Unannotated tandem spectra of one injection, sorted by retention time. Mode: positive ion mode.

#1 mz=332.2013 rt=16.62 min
n	m/z (Th)	Int. (%)
1	81.043	7
2	106.094	5
3	117.134	4
4	122.085	4
5	188.078	6
6	199.173	6
7	211.210	6
8	212.190	10
9	219.201	92
10	220.023	5
11	226.950	3
12	247.233	5
13	255.145	9
14	271.176	4
15	273.096	3
16	274.227	14
17	287.290	26
18	297.244	17
19	298.233	5
20	314.199	100
21	315.272	46

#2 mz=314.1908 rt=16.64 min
n	m/z (Th)	Int. (%)
1	218.254	3
2	219.118	56
3	296.319	39
4	297.219	100

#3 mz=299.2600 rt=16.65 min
n	m/z (Th)	Int. (%)
1	104.991	5
2	142.134	4
3	168.218	4
4	181.151	3
5	182.091	15
6	183.054	9
7	194.176	5
8	195.149	4
9	199.082	9
10	206.103	8
11	207.155	9
12	219.175	12
13	220.107	71
14	221.115	100
15	281.256	9
16	282.330	5

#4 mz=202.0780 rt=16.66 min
n	m/z (Th)	Int. (%)
1	100.105	3
2	110.104	5
3	139.184	5
4	141.085	45
5	156.143	9
6	159.200	5
7	160.167	9
8	161.093	33
9	184.225	100
10	185.200	28
11	198.248	5

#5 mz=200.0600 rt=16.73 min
n	m/z (Th)	Int. (%)
1	116.113	4
2	139.177	22
3	140.136	15
4	158.117	100
5	177.124	7
6	181.145	3

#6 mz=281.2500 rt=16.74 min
n	m/z (Th)	Int. (%)
1	97.107	5
2	111.080	4
3	151.149	3
4	161.040	12
5	165.149	4
6	175.185	3
7	179.133	5
8	181.186	3
9	185.170	3
10	193.193	4
11	207.113	10
12	221.202	6
13	223.269	5
14	225.225	5
15	235.165	6
16	245.230	27
17	263.238	100

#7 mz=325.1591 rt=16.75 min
n	m/z (Th)	Int. (%)
1	91.054	41
2	99.092	4
3	105.034	100
4	105.070	36
5	117.070	6
6	121.065	4
7	129.070	4
8	167.086	5
9	176.107	10
10	193.101	9
11	205.101	100
12	215.086	5
13	219.117	10
14	221.096	14
15	229.101	23
16	232.112	27
17	233.119	22
18	234.105	10
19	247.112	16
20	297.128	4
21	307.148	28
22	325.157	53

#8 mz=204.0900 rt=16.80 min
n	m/z (Th)	Int. (%)
1	143.071	6
2	144.095	7
3	169.089	4
4	187.161	6
5	197.109	10
6	198.120	29
7	199.071	13
8	200.047	100
9	201.208	9
10	202.096	55

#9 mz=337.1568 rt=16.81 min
n	m/z (Th)	Int. (%)
1	105.037	4
2	123.140	4
3	167.093	6
4	177.096	4
5	191.194	4
6	193.186	6
7	195.186	5
8	207.215	5
9	217.151	5
10	231.128	7
11	233.191	7
12	245.228	4
13	249.229	5
14	259.190	23
15	276.013	6
16	277.273	12
17	279.043	9
18	281.094	4
19	295.068	10
20	301.207	14
21	319.251	100
22	320.223	5

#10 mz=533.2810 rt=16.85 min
n	m/z (Th)	Int. (%)
1	195.006	9
2	261.126	6
3	327.069	3
4	335.311	5
5	392.316	4
6	403.282	6
7	404.351	4
8	411.315	4
9	413.312	10
10	445.500	4
11	457.387	4
12	469.725	4
13	471.008	12
14	472.197	4
15	473.300	16
16	474.767	4
17	475.452	13
18	491.234	4
19	497.296	6
20	501.262	5
21	515.306	95
22	516.389	100

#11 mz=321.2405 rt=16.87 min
n	m/z (Th)	Int. (%)
1	123.136	7
2	149.121	8
3	151.149	9
4	177.132	9
5	179.105	6
6	191.188	6
7	193.125	5
8	195.181	5
9	209.035	6
10	217.183	18
11	229.179	8
12	233.191	6
13	235.124	7
14	243.206	22
15	247.214	5
16	261.138	14
17	263.251	5
18	275.257	5
19	277.160	8
20	285.327	8
21	293.252	7
22	303.262	100

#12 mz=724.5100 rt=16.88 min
n	m/z (Th)	Int. (%)
1	90.063	15
2	121.065	11
3	131.070	6
4	133.086	100
5	134.089	25
6	135.090	8
7	147.080	8
8	148.084	5
9	149.095	5
10	165.091	13
11	166.095	4
12	177.112	17
13	178.115	6
14	222.142	4
15	247.205	30
16	248.209	24
17	249.213	7
18	291.232	35
19	292.235	37
20	293.239	17
21	295.275	4
22	604.557	4

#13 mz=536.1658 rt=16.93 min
n	m/z (Th)	Int. (%)
1	149.045	43
2	167.056	17
3	221.084	9
4	223.064	9
5	225.043	4
6	239.095	6
7	281.051	49
8	299.062	100
9	326.966	4
10	341.018	6
11	344.976	20
12	359.029	15
13	415.037	42
14	417.857	4
15	476.869	3

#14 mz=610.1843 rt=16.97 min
n	m/z (Th)	Int. (%)
1	149.045	41
2	167.056	16
3	221.085	44
4	225.043	7
5	239.095	34
6	266.999	8
7	268.980	3
8	281.052	24
9	285.010	93
10	299.062	49
11	344.977	15
12	355.070	100
13	359.028	3
14	400.986	22
15	415.037	8
16	418.996	19

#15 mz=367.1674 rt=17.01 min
n	m/z (Th)	Int. (%)
1	176.131	35
2	190.224	5
3	233.274	4
4	239.232	6
5	245.203	7
6	247.188	11
7	255.271	4
8	262.947	4
9	271.297	5
10	279.276	8
11	293.247	7
12	294.227	7
13	305.376	4
14	307.302	12
15	309.142	16
16	311.364	8
17	321.348	8
18	322.235	14
19	331.406	20
20	348.380	13
21	349.282	100
22	350.408	7

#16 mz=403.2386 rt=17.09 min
n	m/z (Th)	Int. (%)
1	197.216	8
2	223.214	12
3	245.210	6
4	255.227	6
5	267.255	11
6	271.228	9
7	283.301	28
8	299.330	8
9	325.090	7
10	329.243	25
11	340.370	7
12	343.286	25
13	344.305	7
14	345.264	13
15	347.227	30
16	361.287	6
17	367.354	18
18	368.451	7
19	373.357	7
20	384.454	14
21	385.368	100
22	386.340	29

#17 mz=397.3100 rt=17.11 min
n	m/z (Th)	Int. (%)
1	209.187	5
2	219.195	4
3	267.239	7
4	275.260	6
5	277.204	4
6	285.223	9
7	297.195	30
8	319.276	5
9	323.313	6
10	335.389	5
11	337.318	44
12	338.349	8
13	339.214	5
14	341.242	6
15	351.324	9
16	353.354	6
17	355.332	5
18	356.246	9
19	361.355	12
20	365.294	10
21	379.270	100
22	380.447	17

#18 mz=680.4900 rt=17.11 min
n	m/z (Th)	Int. (%)
1	90.063	23
2	91.055	11
3	91.064	5
4	121.065	40
5	122.068	16
6	133.086	100
7	134.089	29
8	135.081	7
9	135.090	9
10	147.081	21
11	148.084	11
12	149.096	8
13	163.112	5
14	165.091	22
15	166.094	9
16	177.112	11
17	247.206	51
18	248.209	47
19	249.213	24
20	291.232	31
21	292.235	36
22	293.239	18

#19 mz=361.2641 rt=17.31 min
n	m/z (Th)	Int. (%)
1	207.252	5
2	223.094	4
3	235.220	6
4	243.167	4
5	245.209	6
6	259.214	15
7	263.306	5
8	277.139	4
9	283.190	13
10	287.218	5
11	298.199	4
12	301.128	16
13	303.328	5
14	305.236	17
15	315.343	5
16	319.268	9
17	325.204	7
18	333.317	9
19	342.393	7
20	343.260	100
21	344.192	44
22	345.059	10

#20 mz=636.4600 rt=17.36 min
n	m/z (Th)	Int. (%)
1	90.063	15
2	91.064	4
3	121.065	22
4	122.068	9
5	131.070	5
6	133.086	100
7	134.089	32
8	135.090	10
9	147.081	10
10	148.084	5
11	149.096	5
12	165.091	20
13	166.095	11
14	177.112	18
15	178.116	10
16	209.117	7
17	247.206	32
18	248.209	32
19	249.213	16
20	291.232	35
21	292.236	43
22	293.239	30

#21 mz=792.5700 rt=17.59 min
n	m/z (Th)	Int. (%)
1	605.728	18
2	606.718	14
3	607.758	100
4	774.611	4
5	775.635	7

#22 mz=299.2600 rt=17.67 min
n	m/z (Th)	Int. (%)
1	91.054	25
2	92.058	20
3	105.034	100
4	149.096	6
5	167.086	15
6	181.066	8
7	182.105	7
8	183.108	6
9	193.101	11
10	194.104	9
11	195.108	7
12	199.073	5
13	203.086	9
14	206.105	7
15	207.080	6
16	207.109	10
17	208.088	5
18	220.120	11
19	221.096	34
20	221.124	7
21	281.133	40
22	281.191	4

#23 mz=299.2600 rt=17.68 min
n	m/z (Th)	Int. (%)
1	104.925	9
2	123.062	4
3	169.145	5
4	182.174	8
5	183.164	12
6	194.134	5
7	195.187	10
8	199.071	9
9	206.059	4
10	207.090	11
11	211.168	7
12	219.179	5
13	220.116	47
14	221.096	100
15	222.232	4
16	239.192	5
17	243.140	6
18	253.188	5
19	257.167	7
20	271.271	6
21	281.234	83
22	282.344	12

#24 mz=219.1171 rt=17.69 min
n	m/z (Th)	Int. (%)
1	91.047	100
2	107.094	6
3	109.132	4
4	121.094	5
5	141.094	73
6	149.195	8
7	159.067	22
8	163.106	15
9	173.115	29
10	175.220	7
11	177.179	5
12	178.027	18
13	183.115	7
14	191.131	16
15	201.149	51
16	202.835	4

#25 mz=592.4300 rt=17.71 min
n	m/z (Th)	Int. (%)
1	90.063	15
2	121.065	23
3	122.068	8
4	133.086	100
5	134.089	39
6	135.090	11
7	147.080	8
8	148.084	6
9	165.091	25
10	166.094	16
11	177.112	21
12	178.116	11
13	184.073	8
14	209.117	10
15	210.121	8
16	247.206	25
17	248.209	27
18	249.212	13
19	291.232	34
20	292.235	43
21	293.238	37
22	575.408	5

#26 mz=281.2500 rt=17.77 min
n	m/z (Th)	Int. (%)
1	155.174	3
2	161.064	18
3	169.173	7
4	207.097	4
5	223.242	5
6	235.251	18
7	245.267	26
8	263.230	100
9	263.979	5

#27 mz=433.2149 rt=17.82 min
n	m/z (Th)	Int. (%)
1	105.014	37
2	193.099	8
3	309.213	42
4	311.201	4
5	313.162	11
6	320.934	10
7	322.926	8
8	415.253	100
9	416.239	5

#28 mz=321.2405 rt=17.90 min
n	m/z (Th)	Int. (%)
1	117.050	6
2	123.065	5
3	137.098	5
4	183.170	6
5	193.237	9
6	195.252	12
7	199.235	4
8	209.151	6
9	211.175	5
10	215.243	7
11	217.162	37
12	221.123	9
13	229.166	9
14	237.132	7
15	243.286	29
16	261.278	9
17	265.313	4
18	277.349	12
19	279.342	4
20	285.246	14
21	303.233	100
22	304.205	9

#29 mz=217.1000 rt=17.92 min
n	m/z (Th)	Int. (%)
1	111.135	4
2	114.112	4
3	123.076	4
4	129.046	4
5	145.153	4
6	147.099	14
7	155.112	21
8	157.071	100
9	157.934	29
10	159.154	11
11	173.125	29
12	175.115	13
13	176.028	38
14	189.193	25
15	199.141	60
16	200.171	3
17	215.092	5

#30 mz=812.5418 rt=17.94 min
n	m/z (Th)	Int. (%)
1	208.000	73
2	454.370	5
3	605.688	96
4	627.626	51
5	645.657	6
6	714.697	47
7	725.641	100
8	794.562	7
9	795.742	22

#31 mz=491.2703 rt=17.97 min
n	m/z (Th)	Int. (%)
1	105.034	4
2	121.064	5
3	123.116	3
4	136.053	7
5	164.922	5
6	165.090	5
7	234.730	3
8	269.186	3
9	305.096	6
10	361.156	41
11	363.170	12
12	378.264	4
13	417.219	100
14	455.317	4
15	473.283	10

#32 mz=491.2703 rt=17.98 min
n	m/z (Th)	Int. (%)
1	371.310	4
2	378.358	5
3	417.270	18
4	433.375	3
5	435.371	19
6	455.432	13
7	473.290	100
8	474.261	13

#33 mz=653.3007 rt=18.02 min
n	m/z (Th)	Int. (%)
1	541.266	18
2	579.306	10
3	597.301	100
4	597.958	6
5	635.409	7

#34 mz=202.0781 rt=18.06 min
n	m/z (Th)	Int. (%)
1	114.083	11
2	141.067	45
3	142.130	21
4	142.942	5
5	145.175	3
6	159.140	10
7	161.053	15
8	167.173	8
9	184.132	100
10	185.164	39
11	198.190	5
12	200.194	4

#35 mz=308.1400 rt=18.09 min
n	m/z (Th)	Int. (%)
1	154.023	13
2	186.072	12
3	188.217	18
4	190.156	18
5	207.085	19
6	211.080	16
7	219.103	20
8	229.061	12
9	230.144	31
10	234.210	19
11	251.216	19
12	252.208	24
13	262.146	15
14	264.211	11
15	266.205	12
16	271.275	12
17	278.163	17
18	280.215	19
19	289.299	39
20	290.339	100
21	291.249	41
22	305.187	11

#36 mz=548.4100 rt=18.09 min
n	m/z (Th)	Int. (%)
1	90.063	19
2	121.065	19
3	122.069	10
4	133.086	100
5	134.090	40
6	135.091	11
7	165.091	32
8	166.095	21
9	177.112	24
10	178.116	12
11	209.118	14
12	210.121	14
13	247.206	14
14	248.210	21
15	249.213	11
16	291.232	28
17	292.236	42
18	293.239	36
19	404.236	16
20	405.239	26
21	437.207	11
22	531.381	30

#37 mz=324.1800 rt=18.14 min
n	m/z (Th)	Int. (%)
1	181.176	3
2	232.092	100
3	233.105	20
4	246.117	4
5	279.228	5
6	305.287	10
7	306.220	24
8	307.364	4

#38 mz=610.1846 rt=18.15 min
n	m/z (Th)	Int. (%)
1	149.045	45
2	167.056	15
3	184.073	5
4	221.085	48
5	225.043	7
6	239.095	35
7	266.999	8
8	268.978	4
9	281.052	23
10	285.010	100
11	299.062	48
12	339.040	3
13	344.977	15
14	355.070	96
15	400.985	20
16	415.037	8
17	418.996	19

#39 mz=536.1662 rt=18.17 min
n	m/z (Th)	Int. (%)
1	149.045	46
2	167.056	19
3	221.085	8
4	223.064	9
5	225.043	4
6	239.095	6
7	281.051	51
8	299.062	100
9	326.966	3
10	341.018	7
11	344.977	21
12	359.029	16
13	415.037	46
14	417.857	3
15	476.871	4

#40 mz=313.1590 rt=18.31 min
n	m/z (Th)	Int. (%)
1	91.055	22
2	217.087	75
3	235.110	25
4	284.326	3
5	295.152	100

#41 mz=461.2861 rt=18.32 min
n	m/z (Th)	Int. (%)
1	207.166	8
2	220.134	16
3	221.149	13
4	237.154	10
5	321.241	18
6	323.221	13
7	325.391	9
8	329.273	9
9	339.291	17
10	340.309	21
11	341.279	80
12	342.349	15
13	348.364	24
14	349.427	12
15	401.321	17
16	402.374	9
17	403.432	17
18	405.326	26
19	415.304	7
20	425.386	16
21	443.333	100
22	444.316	59

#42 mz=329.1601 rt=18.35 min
n	m/z (Th)	Int. (%)
1	105.077	4
2	131.084	4
3	187.181	21
4	193.134	5
5	197.068	6
6	207.102	17
7	208.152	6
8	209.083	100
9	217.070	4
10	223.086	4
11	225.183	5
12	233.148	5
13	251.135	13
14	253.027	17
15	268.269	41
16	269.115	26
17	271.218	4
18	273.105	44
19	283.191	4
20	293.210	4
21	311.177	51
22	312.182	10

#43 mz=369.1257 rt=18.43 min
n	m/z (Th)	Int. (%)
1	231.158	3
2	235.038	12
3	247.143	6
4	249.100	14
5	265.146	5
6	267.200	3
7	281.181	7
8	291.102	100
9	295.226	3
10	309.227	7
11	313.179	34
12	323.267	9
13	327.080	20
14	333.286	4
15	337.309	3
16	350.244	6
17	351.312	50
18	352.196	4

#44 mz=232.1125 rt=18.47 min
n	m/z (Th)	Int. (%)
1	95.860	10
2	99.994	4
3	133.157	7
4	137.068	6
5	148.173	28
6	151.081	10
7	157.204	18
8	161.134	26
9	169.013	7
10	173.056	61
11	175.207	53
12	184.177	15
13	187.162	18
14	190.979	11
15	197.249	44
16	214.217	80
17	215.158	100
18	216.992	4
19	229.826	4

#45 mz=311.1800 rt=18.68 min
n	m/z (Th)	Int. (%)
1	105.055	6
2	117.023	12
3	129.082	6
4	131.118	5
5	167.051	12
6	181.099	11
7	193.082	5
8	205.074	5
9	207.119	84
10	219.104	11
11	233.139	100
12	293.171	7

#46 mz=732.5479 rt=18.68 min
n	m/z (Th)	Int. (%)
1	97.101	4
2	117.091	10
3	131.070	5
4	133.086	69
5	177.112	18
6	184.074	100

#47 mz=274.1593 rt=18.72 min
n	m/z (Th)	Int. (%)
1	239.170	4
2	256.290	100
3	257.168	30

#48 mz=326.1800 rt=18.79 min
n	m/z (Th)	Int. (%)
1	105.013	5
2	194.129	3
3	205.235	3
4	206.196	8
5	207.206	4
6	222.088	6
7	232.013	16
8	233.108	88
9	234.108	100
10	235.165	12
11	248.156	9
12	284.283	5
13	308.236	17
14	309.271	4

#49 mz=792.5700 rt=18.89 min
n	m/z (Th)	Int. (%)
1	605.731	12
2	606.642	17
3	607.633	100
4	774.446	6
5	775.630	10
6	792.561	7

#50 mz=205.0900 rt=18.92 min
n	m/z (Th)	Int. (%)
1	107.086	42
2	121.101	57
3	135.081	81
4	149.132	100
5	163.112	52
6	177.129	44
7	190.075	48
8	203.085	88

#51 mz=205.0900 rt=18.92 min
n	m/z (Th)	Int. (%)
1	57.078	5
2	95.131	10
3	107.035	3
4	123.104	9
5	144.161	4
6	145.044	4
7	146.987	7
8	149.139	100
9	161.168	5
10	164.026	3
11	187.192	65
12	188.092	17
13	203.147	8

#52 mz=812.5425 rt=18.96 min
n	m/z (Th)	Int. (%)
1	207.952	78
2	208.783	4
3	454.385	7
4	605.638	97
5	627.633	68
6	645.671	5
7	714.757	42
8	725.606	100
9	794.428	3
10	795.640	10

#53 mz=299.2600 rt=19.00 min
n	m/z (Th)	Int. (%)
1	123.139	6
2	139.174	5
3	155.131	5
4	167.194	5
5	171.077	6
6	183.188	8
7	185.098	5
8	197.234	5
9	199.080	18
10	207.187	9
11	211.218	5
12	221.199	12
13	225.216	5
14	253.255	9
15	257.006	3
16	263.308	54
17	281.201	100
18	282.270	6

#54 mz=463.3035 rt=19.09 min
n	m/z (Th)	Int. (%)
1	239.097	6
2	323.156	3
3	325.209	5
4	341.216	11
5	359.323	4
6	361.218	3
7	375.399	7
8	376.385	6
9	389.228	4
10	390.814	4
11	401.329	4
12	403.310	18
13	404.155	5
14	405.236	10
15	407.288	11
16	422.227	3
17	427.374	8
18	428.266	3
19	431.444	5
20	445.280	100
21	446.185	83
22	454.871	13

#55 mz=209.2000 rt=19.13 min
n	m/z (Th)	Int. (%)
1	99.106	3
2	100.042	3
3	121.152	22
4	123.093	3
5	129.076	10
6	129.996	20
7	131.040	30
8	135.149	6
9	137.098	4
10	139.109	9
11	149.042	50
12	153.135	12
13	167.127	35
14	180.217	4
15	181.184	7
16	191.126	100
17	192.095	6

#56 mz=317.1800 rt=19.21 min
n	m/z (Th)	Int. (%)
1	117.052	87
2	118.063	100
3	119.026	24
4	193.138	8
5	194.062	19
6	195.105	14
7	196.192	7
8	197.118	5
9	221.233	4
10	239.153	5
11	298.222	6
12	299.184	30

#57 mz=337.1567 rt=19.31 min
n	m/z (Th)	Int. (%)
1	105.081	6
2	123.140	4
3	137.094	4
4	179.216	4
5	191.231	4
6	207.151	5
7	225.249	4
8	231.268	5
9	233.173	11
10	235.168	4
11	249.271	5
12	253.285	5
13	259.249	18
14	263.190	23
15	277.280	7
16	279.307	14
17	281.319	12
18	291.356	9
19	301.313	10
20	309.303	8
21	319.290	100
22	320.227	8

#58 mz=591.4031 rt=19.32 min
n	m/z (Th)	Int. (%)
1	95.086	8
2	105.033	7
3	106.889	8
4	121.065	30
5	122.068	7
6	133.086	100
7	134.089	29
8	147.081	13
9	149.095	8
10	165.091	21
11	166.095	12
12	169.029	5
13	173.862	5
14	177.112	20
15	247.206	24
16	248.209	29
17	291.232	37
18	292.235	60
19	409.444	5
20	444.488	5
21	472.507	5
22	538.532	6

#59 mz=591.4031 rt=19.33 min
n	m/z (Th)	Int. (%)
1	533.405	48
2	573.458	11
3	574.504	100

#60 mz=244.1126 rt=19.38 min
n	m/z (Th)	Int. (%)
1	164.195	4
2	169.109	3
3	184.147	5
4	187.211	4
5	199.132	6
6	202.084	4
7	225.214	13
8	226.166	100
9	227.133	70

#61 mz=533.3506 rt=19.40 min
n	m/z (Th)	Int. (%)
1	193.122	6
2	278.239	7
3	295.227	7
4	313.208	7
5	379.251	6
6	383.233	6
7	391.352	8
8	392.415	16
9	399.298	10
10	413.226	28
11	445.399	6
12	473.381	23
13	475.218	16
14	477.297	21
15	487.883	9
16	488.537	7
17	497.339	18
18	503.928	6
19	514.613	11
20	515.378	100
21	516.428	22
22	524.931	7

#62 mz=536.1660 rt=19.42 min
n	m/z (Th)	Int. (%)
1	149.045	56
2	167.056	20
3	221.084	9
4	223.064	8
5	225.043	8
6	239.095	8
7	281.051	48
8	299.062	100
9	326.966	5
10	341.018	6
11	344.976	31
12	359.029	13
13	415.037	17
14	417.858	4

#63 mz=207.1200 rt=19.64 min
n	m/z (Th)	Int. (%)
1	91.095	24
2	129.060	100
3	165.130	4
4	189.226	14

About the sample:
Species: Homo sapiens
Instrument: LTQ Orbitrap Velos
This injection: material: primary human airway epithelial cells; method: lipidomics, positive mode, LC-MS/MS, LTQ Orbitrap Velos; extract: MPLEx chloroform/methanol, lipid phase; treatment: icMERS-CoV infection; time: 12 h
Study: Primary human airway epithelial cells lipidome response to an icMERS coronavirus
